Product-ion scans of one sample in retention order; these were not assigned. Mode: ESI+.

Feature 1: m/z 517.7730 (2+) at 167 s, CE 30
127.0866  16; 129.1022  23; 147.1127  12; 155.0813  13;
244.1652  30; 301.1866  27; 517.7722  100; 566.2686  28;
639.3474  21; 706.3619  31; 734.3585  14; 763.3853  23;
791.3802  36; 792.3804  14

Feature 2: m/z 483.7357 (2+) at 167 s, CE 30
187.1077  100; 315.1776  15; 343.1722  25; 357.1765  17;
381.6809  17; 454.2297  20; 495.2284  14; 513.2415  89;
514.2439  19; 610.2953  16; 752.3670  41; 753.3701  13;
780.3643  60; 781.3655  22

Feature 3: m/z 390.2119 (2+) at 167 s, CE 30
127.0865  100; 128.0904  20; 141.1022  12; 155.0815  80;
156.0853  19; 226.1183  15; 497.2828  22; 498.2859  35;
554.3042  33; 555.3071  60; 556.3073  13; 625.3426  26;
626.3447  78; 627.3460  17

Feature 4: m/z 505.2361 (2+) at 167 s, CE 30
126.0550  89; 138.0549  100; 144.0657  28; 168.0657  31;
186.0761  28; 187.1077  23; 204.0864  65; 247.1072  18;
371.2024  15; 421.2092  23; 433.2078  14; 451.2196  17;
489.2669  41; 674.3397  14

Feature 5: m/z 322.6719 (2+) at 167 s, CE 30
70.0652  8; 86.0601  65; 86.0964  62; 143.1179  100;
171.0765  8; 171.1129  9; 175.1190  24; 237.6190  71;
238.1203  14; 304.1606  7; 361.1832  44; 457.2048  11;
474.2307  65; 475.2339  12

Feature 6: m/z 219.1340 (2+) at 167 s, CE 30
60.0444  74; 70.0288  11; 70.0652  18; 72.0808  23;
86.0965  79; 110.0712  21; 120.0808  28; 132.1019  100;
156.0773  12; 166.0612  19; 173.1285  90; 219.1339  22;
235.1192  12; 251.1501  27

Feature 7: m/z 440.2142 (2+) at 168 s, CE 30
110.0713  55; 143.1178  100; 171.1128  44; 199.1076  22;
217.1182  94; 267.1086  34; 355.1610  63; 356.1454  27;
396.1508  27; 424.1459  32; 465.2094  46; 493.2043  64;
612.2617  25; 709.3149  30

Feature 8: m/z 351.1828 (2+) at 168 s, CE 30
86.0600  81; 86.0964  52; 143.1178  100; 147.0764  16;
171.1127  11; 266.1295  86; 266.6307  16; 267.1340  16;
361.1836  10; 418.2041  68; 419.2081  13; 514.2255  12;
531.2521  69; 532.2551  15

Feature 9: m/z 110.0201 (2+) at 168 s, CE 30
68.9934  7; 77.9987  100; 78.5001  5; 82.9965  3;
87.0040  80; 87.5054  4; 88.0042  4; 89.5067  44;
90.0082  3; 98.5119  26; 99.5122  3; 110.0199  4;
113.9636  31; 131.9742  9

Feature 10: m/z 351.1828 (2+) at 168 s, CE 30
86.0600  84; 86.0964  54; 143.1178  100; 147.0761  9;
171.1127  10; 266.1295  85; 266.6311  25; 267.1335  17;
361.1833  12; 418.2043  65; 419.2062  13; 514.2256  13;
531.2520  68; 532.2543  19

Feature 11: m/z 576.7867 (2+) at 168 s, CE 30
127.0866  11; 226.1185  53; 244.1653  20; 259.1399  20;
283.1402  13; 414.2347  100; 415.2386  15; 496.2481  14;
504.7593  14; 726.3775  54; 727.3813  13; 783.3995  91;
784.4001  28; 894.4337  22

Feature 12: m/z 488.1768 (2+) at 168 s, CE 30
102.0549  27; 120.0808  56; 129.0659  18; 130.0499  100;
147.0764  92; 165.1024  18; 240.0984  17; 241.0814  46;
258.1071  21; 259.1081  19; 276.1341  30; 328.1182  17;
345.1549  22; 474.1984  18

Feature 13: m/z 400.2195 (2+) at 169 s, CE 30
86.0963  8; 101.0710  6; 127.0865  37; 129.0661  6;
129.1022  7; 155.0815  100; 169.1332  6; 197.1286  6;
226.1549  21; 254.1498  26; 311.1714  8; 343.1978  6;
400.2226  13; 431.2247  10

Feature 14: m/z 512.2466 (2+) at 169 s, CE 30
127.0865  24; 143.0816  16; 147.0763  18; 155.0815  19;
171.0764  40; 189.0869  32; 244.1290  34; 260.1239  100;
339.1675  18; 414.2010  15; 514.2318  17; 528.2424  16;
639.2723  20; 782.3669  25

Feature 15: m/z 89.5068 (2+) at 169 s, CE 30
42.0339  17; 44.0495  16; 57.4858  2; 68.9934  8;
77.9988  100; 78.5003  4; 82.9964  7; 86.5058  2;
87.0040  86; 87.5054  4; 89.5070  7; 98.5121  3;
113.9637  46; 131.9742  8

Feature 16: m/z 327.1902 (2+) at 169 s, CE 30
70.0651  83; 72.0808  100; 86.0964  11; 127.0865  18;
141.1021  15; 155.0814  15; 249.1450  44; 249.6464  11;
329.1932  32; 400.2301  72; 401.2330  12; 497.2829  21;
554.3042  51; 555.3079  14

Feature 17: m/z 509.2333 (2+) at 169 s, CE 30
173.0556  24; 183.1128  11; 201.1233  20; 258.1447  39;
345.1879  9; 442.2048  15; 489.2412  20; 586.2571  34;
588.2725  45; 589.2739  10; 675.3071  14; 714.3170  11;
732.3275  100; 733.3292  22

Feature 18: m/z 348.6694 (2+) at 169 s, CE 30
84.0445  46; 86.0964  63; 90.0549  92; 101.0709  35;
127.0866  100; 129.1021  18; 147.0764  76; 155.0815  64;
171.0765  16; 173.1284  22; 201.1232  49; 268.1289  20;
325.1507  41; 355.1602  16

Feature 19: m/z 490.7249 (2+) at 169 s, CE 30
126.0549  74; 138.0549  79; 144.0655  21; 150.0549  14;
168.0655  40; 186.0758  21; 204.0864  37; 210.0757  15;
261.1556  11; 327.1657  16; 401.2030  16; 418.2297  100;
419.2313  14; 532.2718  19

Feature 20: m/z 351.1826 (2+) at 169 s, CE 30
86.0600  97; 86.0964  59; 87.0633  14; 143.1178  100;
144.1216  27; 266.1299  30; 266.6308  83; 267.1318  19;
418.2047  41; 419.2068  50; 515.2282  14; 531.2514  26;
532.2544  67; 533.2568  13

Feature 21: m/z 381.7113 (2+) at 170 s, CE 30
84.0808  7; 86.0963  7; 101.0710  4; 129.1022  40;
136.0757  100; 137.0791  6; 147.0439  10; 181.0972  15;
215.1389  24; 239.1499  15; 240.1329  12; 297.1448  6;
343.2346  4; 582.3253  5

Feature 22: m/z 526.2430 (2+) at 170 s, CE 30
110.0717  15; 126.0551  23; 127.0867  41; 138.0549  23;
155.0815  35; 168.0655  15; 189.0869  31; 286.1403  57;
298.6430  22; 341.2187  24; 489.2691  16; 766.3495  100;
767.3531  29; 896.4396  24

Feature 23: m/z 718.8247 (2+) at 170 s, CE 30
171.0763  35; 244.1292  86; 414.1985  58; 448.1999  36;
511.2511  100; 533.2339  40; 628.2686  47; 654.7957  31;
681.3207  42; 756.3273  48; 798.3386  41; 926.3954  44;
1065.4589  36; 1193.5162  30

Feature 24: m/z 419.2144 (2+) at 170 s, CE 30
115.0868  26; 127.0865  100; 155.0814  92; 175.1191  20;
226.1185  38; 277.6559  20; 329.1932  86; 440.2251  23;
457.2508  20; 554.3051  26; 555.2902  39; 612.3108  55;
683.3483  69; 684.3489  19

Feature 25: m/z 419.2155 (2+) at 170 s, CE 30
115.0866  34; 127.0866  86; 155.0815  82; 175.1190  23;
226.1186  36; 272.1715  21; 277.6558  26; 329.1932  100;
440.2254  28; 457.2521  24; 554.3052  30; 555.2922  35;
612.3119  50; 683.3483  55

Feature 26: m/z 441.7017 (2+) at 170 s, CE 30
101.0709  34; 127.0866  40; 129.1024  18; 141.0658  19;
155.0814  45; 159.0765  30; 175.1070  25; 187.0716  19;
189.0870  100; 266.1132  20; 268.1404  38; 286.1395  62;
343.1711  62; 394.1733  23

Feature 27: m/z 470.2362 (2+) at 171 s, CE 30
127.0864  35; 147.0762  76; 155.0813  49; 173.0916  31;
197.1036  43; 214.1301  24; 244.1292  28; 260.1245  25;
361.6828  28; 597.3105  21; 625.3052  100; 626.3057  21;
765.3988  65; 793.3909  23

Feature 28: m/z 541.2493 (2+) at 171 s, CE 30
115.0866  47; 127.0866  100; 155.0815  59; 171.0763  31;
226.1187  58; 268.1291  23; 284.1236  60; 285.1566  53;
301.1506  67; 396.1877  60; 471.2196  87; 593.2681  34;
611.2769  47; 781.3483  58

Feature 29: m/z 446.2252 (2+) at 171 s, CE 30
127.0866  3; 129.1022  4; 143.0815  8; 143.1178  8;
171.0764  30; 189.0870  5; 258.1083  16; 276.1189  100;
361.7012  4; 497.2837  4; 554.3048  11; 625.3423  8;
722.3959  5; 779.4158  5

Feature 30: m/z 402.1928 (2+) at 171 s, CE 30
86.0963  26; 102.0549  46; 129.1023  37; 130.0498  42;
148.0604  100; 185.0922  22; 229.1542  19; 235.0921  34;
240.1339  16; 258.1447  19; 332.1458  19; 373.1719  20;
444.2450  28; 472.2399  56

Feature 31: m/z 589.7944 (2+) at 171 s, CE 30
155.0815  12; 226.1184  48; 259.1399  19; 414.2364  13;
509.2507  13; 511.2876  31; 517.7674  19; 518.2639  13;
568.3093  29; 752.3931  59; 753.3968  18; 809.4157  100;
810.4174  30; 920.4445  21

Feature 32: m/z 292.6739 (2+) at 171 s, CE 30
70.0652  22; 84.0808  14; 86.0600  14; 86.0964  74;
129.1023  18; 143.1179  100; 147.1128  8; 171.0764  12;
171.1126  8; 207.6208  28; 226.1549  10; 244.1656  36;
301.1873  23; 414.2349  38

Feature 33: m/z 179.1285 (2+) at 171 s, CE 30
69.0700  6; 70.0651  100; 71.0685  5; 84.0808  48;
86.0964  37; 99.5835  5; 101.1074  4; 129.1022  35;
132.1016  5; 147.1126  7; 179.1286  13; 226.1556  5;
243.1703  8; 260.1969  12

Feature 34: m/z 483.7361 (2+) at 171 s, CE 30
127.0867  23; 129.1021  17; 155.0807  22; 187.1077  100;
343.1719  26; 357.1779  18; 454.2302  16; 495.2278  15;
513.2425  88; 514.2438  18; 610.2940  16; 752.3693  45;
780.3635  57; 781.3649  24

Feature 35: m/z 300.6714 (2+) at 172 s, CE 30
70.0652  55; 86.0600  13; 86.0964  93; 128.0706  19;
129.1022  13; 143.1178  100; 145.0973  10; 155.0813  12;
171.0764  23; 171.1129  11; 183.1492  34; 242.1498  19;
260.1605  26; 430.2293  20

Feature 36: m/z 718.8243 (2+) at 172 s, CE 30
169.0969  36; 171.0763  43; 244.1291  100; 414.1978  56;
448.7027  40; 511.2502  85; 512.2541  71; 513.2513  38;
534.2370  42; 628.2723  36; 629.2729  37; 757.3286  35;
799.3354  36; 1195.5237  43

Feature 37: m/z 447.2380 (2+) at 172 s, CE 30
141.1021  36; 143.0815  29; 155.0815  28; 169.0972  26;
171.0764  53; 277.1218  24; 361.7008  36; 497.2831  43;
554.3040  100; 555.3066  30; 625.3412  76; 626.3444  28;
722.3939  47; 779.4161  39

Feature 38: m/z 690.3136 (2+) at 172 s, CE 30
171.0763  20; 187.1077  100; 357.1767  42; 448.1984  43;
454.2296  74; 624.2984  34; 626.2834  20; 628.2671  38;
756.3272  32; 798.3371  46; 895.3913  22; 926.3975  35;
1065.4587  26; 1193.5146  21

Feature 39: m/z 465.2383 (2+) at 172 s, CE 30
101.0709  21; 129.0659  32; 129.1022  52; 186.1235  36;
197.1282  22; 200.1027  19; 228.0980  21; 229.1293  20;
257.1242  54; 280.6368  23; 342.2140  25; 356.1928  45;
560.2672  100; 561.2697  20

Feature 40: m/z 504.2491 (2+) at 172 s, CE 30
171.0765  19; 197.1035  31; 214.1300  21; 217.1183  22;
241.1293  12; 260.1244  28; 289.6568  14; 326.1635  14;
357.1768  33; 374.6901  18; 623.3272  34; 624.3088  21;
651.3212  100; 652.3232  24

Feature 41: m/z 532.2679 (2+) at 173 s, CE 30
127.0502  22; 171.0764  47; 172.0715  26; 268.0929  25;
361.7008  92; 362.2024  23; 446.7353  45; 497.2829  46;
554.3044  100; 625.3410  52; 722.3948  82; 723.3967  24;
779.4151  66; 892.4626  38

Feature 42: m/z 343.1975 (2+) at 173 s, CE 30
86.0964  18; 116.0705  8; 127.0864  6; 129.1022  6;
143.1179  5; 155.0815  13; 169.1334  9; 173.0919  12;
187.1077  16; 215.1389  100; 226.1185  6; 228.1340  6;
244.1291  6; 272.1605  13

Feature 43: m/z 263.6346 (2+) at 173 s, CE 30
84.0443  100; 86.0964  28; 90.0550  6; 102.0549  7;
110.0712  46; 141.0658  8; 169.0607  6; 209.1031  6;
227.1136  48; 251.1501  7; 290.1612  6; 308.1717  9;
340.1979  7; 397.2193  12

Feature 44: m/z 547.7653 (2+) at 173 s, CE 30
147.0762  21; 169.0966  12; 305.6506  16; 315.1711  22;
343.1721  30; 390.6851  12; 485.2377  13; 513.2414  40;
582.2886  19; 610.2948  14; 752.3667  23; 780.3633  100;
781.3661  32; 920.4584  17

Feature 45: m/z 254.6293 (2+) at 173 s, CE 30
84.0444  100; 86.0964  27; 90.0549  5; 110.0713  54;
141.0659  8; 143.1177  6; 166.0610  5; 209.1034  7;
227.1138  41; 251.1500  7; 290.1612  6; 308.1721  7;
340.1978  4; 397.2201  5

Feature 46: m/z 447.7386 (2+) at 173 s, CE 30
141.1022  46; 143.0815  49; 171.0763  98; 276.1188  64;
277.1221  79; 362.2021  55; 497.2828  38; 498.2868  41;
554.3043  76; 555.3069  100; 625.3410  50; 626.3451  96;
723.3982  43; 780.4193  62

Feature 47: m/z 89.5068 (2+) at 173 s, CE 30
42.0338  11; 44.0495  27; 68.9935  8; 72.0807  2;
77.5000  2; 77.9988  100; 78.4997  5; 82.9963  8;
87.0040  81; 87.5055  5; 89.5068  11; 98.5121  7;
113.9636  42; 131.9738  7

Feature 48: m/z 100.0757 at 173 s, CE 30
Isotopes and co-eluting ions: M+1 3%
100.0392  1; 100.0756  100

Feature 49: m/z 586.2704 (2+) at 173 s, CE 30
127.0865  21; 155.0814  32; 187.1076  100; 244.1291  32;
415.2379  7; 760.3219  19; 900.4161  33; 901.4197  12;
928.4119  19; 929.4119  8; 957.4399  22; 958.4415  8;
985.4324  42; 986.4350  17

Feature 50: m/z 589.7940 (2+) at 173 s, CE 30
127.0866  14; 226.1183  45; 259.1403  18; 414.2359  14;
509.2514  17; 511.2868  34; 518.2631  29; 568.3101  30;
752.3936  74; 753.3952  26; 809.4149  100; 810.4180  48;
920.4443  24; 938.4608  14

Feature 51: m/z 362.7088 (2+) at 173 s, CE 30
127.0866  25; 143.1178  100; 155.0814  17; 171.1127  24;
249.1450  30; 255.1448  9; 312.1668  9; 329.1931  20;
332.1824  9; 400.2302  41; 497.2828  15; 537.2785  10;
554.3043  94; 555.3068  24

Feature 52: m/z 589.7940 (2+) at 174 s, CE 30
127.0868  21; 226.1181  40; 511.2856  35; 518.2609  60;
518.7615  25; 568.3109  31; 569.3160  20; 752.3942  85;
753.3948  57; 809.4148  75; 810.4193  100; 811.4182  25;
921.4475  25; 938.4625  25

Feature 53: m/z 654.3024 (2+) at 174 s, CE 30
169.0608  31; 171.0764  28; 186.0874  33; 260.1240  56;
357.1768  100; 514.2368  34; 624.2990  35; 766.3497  27;
923.4352  33; 951.4276  92; 952.4273  40; 1007.4890  24;
1122.5189  86; 1123.5193  39

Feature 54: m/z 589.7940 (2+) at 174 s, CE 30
127.0863  15; 226.1187  33; 259.1402  15; 511.2888  39;
517.7684  15; 518.2607  32; 568.3104  28; 655.3372  17;
752.3948  70; 753.3995  19; 809.4154  100; 810.4164  39;
920.4490  22; 938.4532  15

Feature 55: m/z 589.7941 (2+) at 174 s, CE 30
127.0865  16; 155.0815  14; 226.1184  33; 414.2351  17;
509.2506  15; 511.2872  31; 518.2603  33; 568.3090  30;
752.3934  69; 753.3971  22; 809.4147  100; 810.4178  40;
920.4480  22; 938.4607  18

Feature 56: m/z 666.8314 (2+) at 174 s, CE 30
155.0814  43; 224.1027  19; 226.1185  22; 414.2343  20;
511.2873  44; 517.7672  20; 568.3088  29; 752.3940  61;
809.4149  100; 810.4169  31; 920.4454  19; 1034.5247  40;
1091.5486  24; 1178.5815  32

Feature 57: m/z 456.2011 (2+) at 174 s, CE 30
127.0865  100; 155.0814  86; 171.0762  29; 187.1076  57;
189.0869  91; 244.1292  33; 268.1288  15; 286.1396  88;
343.1608  13; 505.2393  16; 562.2609  20; 569.2381  17;
626.2595  33; 693.3168  11

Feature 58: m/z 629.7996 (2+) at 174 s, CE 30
143.1179  33; 155.0814  28; 169.1335  34; 171.1130  18;
197.1284  32; 254.1496  36; 266.1129  18; 272.1603  100;
329.1820  48; 337.1873  44; 358.1345  17; 422.1964  21;
586.2828  48; 843.3855  37

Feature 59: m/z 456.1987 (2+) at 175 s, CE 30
127.0866  99; 155.0815  78; 171.0764  32; 187.1076  41;
189.0869  100; 244.1293  25; 268.1289  18; 286.1397  96;
343.1615  14; 408.1881  13; 505.2409  15; 562.2617  16;
569.2379  14; 626.2599  34

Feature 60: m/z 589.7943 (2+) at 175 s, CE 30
127.0867  15; 155.0814  18; 226.1182  31; 227.1013  17;
511.2875  36; 518.2596  38; 568.3088  31; 655.3397  15;
752.3936  75; 753.3958  27; 809.4145  100; 810.4170  43;
920.4482  22; 938.4576  25

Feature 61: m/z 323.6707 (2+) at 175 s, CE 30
70.0651  19; 72.0808  8; 86.0964  76; 129.1022  8;
136.0756  8; 143.1178  100; 171.1127  17; 175.1189  13;
206.6184  15; 329.1928  31; 385.2070  16; 412.2302  57;
413.2315  9; 476.2285  24

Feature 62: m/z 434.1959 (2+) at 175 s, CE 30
102.0549  17; 127.0867  11; 141.0658  35; 155.0814  16;
159.0762  56; 171.0764  28; 187.0712  24; 244.1290  26;
268.1293  21; 414.1984  20; 438.1982  100; 439.2005  17;
511.2510  39; 624.2671  11

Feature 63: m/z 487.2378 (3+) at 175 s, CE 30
171.0764  51; 242.1139  44; 249.1449  23; 317.1455  57;
400.2318  20; 495.1947  38; 497.2831  45; 554.3046  100;
555.3071  22; 566.2321  51; 653.3733  30; 736.2999  26;
781.4350  20; 894.4783  25

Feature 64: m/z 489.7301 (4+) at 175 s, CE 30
214.1294  47; 329.1938  88; 412.2310  99; 426.2090  89;
476.2292  71; 585.2697  36; 598.2584  33; 599.2658  100;
599.7665  39; 670.3040  43; 670.8041  42; 684.2985  96;
684.8019  68; 726.8458  34

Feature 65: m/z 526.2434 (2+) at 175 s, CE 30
110.0713  60; 126.0550  95; 138.0549  100; 144.0655  30;
150.0548  23; 168.0653  53; 186.0760  29; 204.0867  50;
210.0751  21; 227.1139  68; 341.2196  17; 371.2050  19;
489.2666  73; 508.2538  22

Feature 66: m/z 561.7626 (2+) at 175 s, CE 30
171.0764  16; 260.1240  33; 268.1291  10; 298.6427  13;
329.1567  24; 347.1690  9; 357.1769  45; 383.6774  10;
432.2034  13; 499.2240  12; 624.3001  14; 738.3527  17;
766.3491  100; 767.3499  28

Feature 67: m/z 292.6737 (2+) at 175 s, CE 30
70.0652  30; 72.0808  22; 84.0444  9; 84.0808  13;
86.0601  12; 86.0965  68; 129.1022  23; 143.1179  100;
171.0762  10; 171.1123  11; 207.6210  28; 244.1654  34;
301.1869  22; 414.2351  40

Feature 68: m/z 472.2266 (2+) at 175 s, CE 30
101.0710  65; 127.0865  28; 129.0660  46; 129.1023  64;
155.0817  49; 173.0556  45; 186.1237  24; 187.1076  30;
244.0933  27; 244.1296  31; 283.1765  42; 398.2036  30;
572.3040  100; 573.3072  24

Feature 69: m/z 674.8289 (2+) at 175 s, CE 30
155.0816  60; 224.1030  25; 226.1186  25; 430.2303  29;
525.7634  25; 527.2819  58; 584.3047  33; 768.3900  60;
825.4108  100; 826.4125  34; 1050.5168  31; 1107.5459  24;
1194.5791  28; 1195.5797  24

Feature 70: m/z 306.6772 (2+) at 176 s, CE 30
70.0651  56; 72.0808  31; 86.0600  87; 86.0964  77;
129.1022  92; 143.1178  100; 159.0915  36; 171.0764  44;
189.0871  26; 221.6239  77; 272.1716  25; 286.1396  32;
329.1934  41; 442.2409  79

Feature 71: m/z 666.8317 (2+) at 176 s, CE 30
155.0815  70; 511.2885  42; 512.2923  36; 518.7662  40;
668.3463  44; 752.3920  37; 753.3955  69; 754.4010  42;
809.4155  39; 810.4171  100; 811.4210  81; 1036.5288  64;
1093.5531  40; 1180.5745  67

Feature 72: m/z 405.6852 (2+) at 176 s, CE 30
86.0601  31; 102.0548  32; 127.0867  19; 141.0658  66;
155.0815  25; 159.0763  96; 171.0764  50; 187.0721  45;
187.1074  85; 244.1294  19; 268.1294  32; 357.1782  34;
438.1984  100; 454.2308  79

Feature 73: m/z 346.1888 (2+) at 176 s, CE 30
84.0809  6; 86.0964  100; 87.0995  5; 129.1023  11;
130.0865  4; 142.1226  5; 147.1128  13; 173.1284  12;
187.1440  8; 201.1238  5; 262.1397  25; 377.1667  17;
476.2353  6; 577.2829  10

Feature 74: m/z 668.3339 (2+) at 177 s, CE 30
155.0813  66; 224.1029  31; 511.2875  50; 512.2911  38;
518.7633  38; 752.3954  46; 753.3953  62; 754.3991  35;
809.4144  59; 810.4181  100; 811.4182  59; 1035.5197  34;
1036.5205  48; 1180.5763  46

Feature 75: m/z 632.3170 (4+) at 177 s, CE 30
539.9487  28; 540.2834  26; 627.3344  48; 627.8352  35;
675.8600  100; 676.3619  66; 704.3691  31; 730.3848  28;
752.3190  27; 760.8945  95; 761.3948  72; 761.8960  34;
908.4116  26; 1253.6592  32

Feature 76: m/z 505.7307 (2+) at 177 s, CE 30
127.0868  20; 129.1018  14; 147.0760  9; 155.0813  35;
166.0528  9; 171.0762  11; 189.0865  12; 244.1291  100;
245.1332  13; 336.1224  25; 339.1682  10; 454.1909  11;
528.2394  16; 639.2708  20

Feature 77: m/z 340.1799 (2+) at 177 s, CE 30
86.0963  47; 110.0712  100; 130.0499  28; 147.0763  79;
155.0927  23; 227.1021  47; 244.1290  85; 249.0975  20;
266.1245  78; 305.1355  38; 323.1460  86; 408.2351  65;
436.2298  95; 437.2323  20

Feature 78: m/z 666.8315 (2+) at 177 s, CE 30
155.0815  91; 224.1029  35; 281.1245  34; 511.2885  62;
518.2607  54; 568.3098  35; 752.3953  90; 753.3986  61;
809.4156  100; 810.4178  91; 938.4614  37; 1035.5183  59;
1092.5469  45; 1179.5801  58

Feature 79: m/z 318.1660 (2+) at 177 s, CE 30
70.0651  38; 86.0600  20; 86.0964  92; 120.0807  89;
132.1019  35; 141.0659  47; 159.0764  100; 171.0765  23;
177.1022  80; 187.0712  44; 242.1498  18; 243.1326  15;
260.1607  23; 430.2305  17

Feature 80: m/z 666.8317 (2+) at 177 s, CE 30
155.0814  47; 414.2351  19; 511.2875  42; 518.2642  22;
568.3073  26; 752.3945  53; 753.3959  25; 809.4137  100;
810.4172  37; 920.4466  20; 1034.5277  24; 1035.5139  31;
1178.5829  20; 1179.5702  24

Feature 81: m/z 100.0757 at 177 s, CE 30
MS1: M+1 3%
100.0391  1; 100.0756  100

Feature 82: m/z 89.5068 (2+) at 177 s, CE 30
42.0338  12; 44.0495  36; 68.9937  5; 77.9988  100;
78.5000  5; 82.9966  6; 86.5056  2; 87.0041  85;
87.5057  3; 89.5067  10; 96.0094  2; 98.5119  11;
113.9637  40; 131.9740  7

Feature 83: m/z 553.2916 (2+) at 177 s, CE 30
127.0864  15; 129.1022  67; 157.0971  25; 334.1803  17;
382.7059  61; 383.2065  21; 466.2398  21; 667.3522  66;
668.3549  18; 764.4051  77; 765.4075  20; 821.4261  100;
822.4273  36; 878.4476  16

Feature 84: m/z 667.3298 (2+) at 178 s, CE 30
155.0815  60; 224.1028  26; 414.2354  22; 511.2875  51;
518.2624  29; 568.3088  35; 752.3945  71; 753.3951  23;
809.4155  100; 810.4186  37; 920.4488  22; 1035.5171  38;
1092.5365  23; 1179.5697  31

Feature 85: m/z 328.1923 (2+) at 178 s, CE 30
70.0651  13; 84.0808  6; 86.0600  7; 86.0964  100;
101.0707  7; 129.0658  10; 129.1022  7; 171.0763  7;
226.1551  9; 244.1654  34; 301.1871  16; 414.2346  72;
415.2380  12; 584.3393  18

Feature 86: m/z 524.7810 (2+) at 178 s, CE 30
110.0711  12; 117.1023  32; 127.0866  18; 155.0813  11;
211.1080  14; 228.1342  20; 341.2188  12; 382.7060  34;
554.3043  14; 667.3519  56; 668.3538  12; 764.4050  23;
821.4263  100; 822.4298  34

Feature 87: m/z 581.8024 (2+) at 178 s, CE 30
129.1022  73; 157.0969  22; 362.6902  20; 411.2168  68;
411.7176  21; 494.7509  23; 611.3257  19; 724.3731  74;
725.3756  22; 821.4260  70; 822.4280  24; 878.4474  100;
879.4493  34; 989.4764  15

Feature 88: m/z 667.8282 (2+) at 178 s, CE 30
155.0818  77; 224.1026  31; 242.1132  30; 511.2877  55;
518.2611  43; 568.3086  36; 752.3945  85; 753.3962  52;
809.4149  100; 810.4194  62; 938.4669  28; 1035.5159  55;
1092.5328  35; 1179.5724  55

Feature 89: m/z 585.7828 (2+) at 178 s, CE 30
159.1127  45; 171.0765  20; 375.6981  21; 407.6974  53;
408.1966  20; 436.2076  16; 460.7332  24; 492.7323  100;
493.2335  40; 513.2780  14; 570.2991  45; 717.3355  13;
920.4594  27; 984.4564  15

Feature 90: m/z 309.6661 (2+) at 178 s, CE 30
70.0651  20; 84.0808  15; 86.0601  15; 86.0964  18;
120.0807  100; 129.1022  17; 147.1130  9; 171.0765  14;
177.1022  95; 207.6208  18; 226.1548  13; 244.1654  42;
301.1871  24; 414.2348  44

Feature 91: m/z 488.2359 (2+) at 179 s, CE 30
129.1022  3; 143.0816  6; 143.1179  6; 148.0604  3;
171.0764  27; 171.1120  2; 187.0710  2; 189.0870  8;
205.0819  9; 246.1087  3; 247.1118  2; 300.1193  3;
318.1296  100; 319.1322  3

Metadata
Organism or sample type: Lacticaseibacillus casei
Acquired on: Thermo Orbitrap Exploris 120
Sample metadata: dose: 1.5 mM; method: positive ion mode, reversed phase; medium: MRS; genotype: wild type; time: 2 hours; treatment: hydrogen peroxide oxidative stress; material: bacterial cells
Data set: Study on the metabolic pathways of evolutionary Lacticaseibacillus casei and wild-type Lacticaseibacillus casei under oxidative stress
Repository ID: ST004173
